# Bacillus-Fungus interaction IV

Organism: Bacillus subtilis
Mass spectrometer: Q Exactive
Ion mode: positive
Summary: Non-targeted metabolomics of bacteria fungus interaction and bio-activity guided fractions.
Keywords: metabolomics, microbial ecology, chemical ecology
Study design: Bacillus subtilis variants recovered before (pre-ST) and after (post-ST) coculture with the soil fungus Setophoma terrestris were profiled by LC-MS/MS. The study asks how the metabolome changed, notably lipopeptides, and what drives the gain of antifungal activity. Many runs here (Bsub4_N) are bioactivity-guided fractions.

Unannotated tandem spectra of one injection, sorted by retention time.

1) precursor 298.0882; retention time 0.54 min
mz: 83.010, int: 4; mz: 113.021, int: 4; mz: 136.062, int: 3; mz: 152.057, int: 92; mz: 153.041, int: 2; mz: 166.072, int: 9; mz: 208.058, int: 13; mz: 226.069, int: 36; mz: 298.090, int: 100

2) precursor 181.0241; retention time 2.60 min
mz: 85.028, int: 3; mz: 91.905, int: 3; mz: 97.992, int: 7; mz: 98.995, int: 4; mz: 105.034, int: 4; mz: 111.968, int: 26; mz: 116.002, int: 4; mz: 123.081, int: 24; mz: 129.979, int: 10; mz: 139.087, int: 4; mz: 139.963, int: 5; mz: 140.068, int: 83; mz: 157.975, int: 7; mz: 181.024, int: 100

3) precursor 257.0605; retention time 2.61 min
mz: 84.081, int: 3; mz: 84.960, int: 3; mz: 86.097, int: 6; mz: 140.068, int: 47; mz: 151.007, int: 4; mz: 152.015, int: 3; mz: 169.017, int: 12; mz: 187.028, int: 13; mz: 193.018, int: 10; mz: 211.028, int: 100; mz: 216.084, int: 3; mz: 229.039, int: 93; mz: 234.044, int: 17; mz: 252.055, int: 8

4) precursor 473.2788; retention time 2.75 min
mz: 86.097, int: 15; mz: 166.086, int: 2; mz: 183.149, int: 22; mz: 201.123, int: 3; mz: 211.145, int: 5; mz: 217.135, int: 3; mz: 263.140, int: 100

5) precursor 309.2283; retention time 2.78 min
mz: 86.097, int: 10; mz: 117.091, int: 100; mz: 175.134, int: 15; mz: 309.224, int: 7

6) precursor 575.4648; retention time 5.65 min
mz: 91.906, int: 10; mz: 194.948, int: 6; mz: 308.920, int: 6; mz: 575.466, int: 100

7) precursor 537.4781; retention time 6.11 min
mz: 81.070, int: 20; mz: 83.086, int: 12; mz: 85.101, int: 7; mz: 95.086, int: 24; mz: 97.101, int: 9; mz: 109.101, int: 10; mz: 111.117, int: 4; mz: 123.117, int: 6; mz: 137.133, int: 4; mz: 281.296, int: 27; mz: 282.280, int: 100; mz: 299.305, int: 17; mz: 446.016, int: 4; mz: 537.484, int: 51

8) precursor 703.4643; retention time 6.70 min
mz: 89.017, int: 5; mz: 91.906, int: 12; mz: 136.943, int: 6; mz: 149.137, int: 6; mz: 195.003, int: 100; mz: 288.870, int: 6; mz: 353.418, int: 6; mz: 483.290, int: 10; mz: 493.862, int: 7; mz: 509.457, int: 16; mz: 703.462, int: 69

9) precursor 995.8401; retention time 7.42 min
mz: 91.903, int: 12; mz: 194.938, int: 4; mz: 769.612, int: 30; mz: 981.711, int: 6; mz: 995.841, int: 100

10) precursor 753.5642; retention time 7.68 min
mz: 85.028, int: 3; mz: 91.903, int: 4; mz: 124.937, int: 4; mz: 176.992, int: 5; mz: 198.974, int: 100; mz: 199.979, int: 3; mz: 200.978, int: 3; mz: 216.985, int: 6; mz: 299.256, int: 3; mz: 423.189, int: 3; mz: 483.293, int: 7; mz: 511.320, int: 4; mz: 536.477, int: 3; mz: 753.567, int: 13
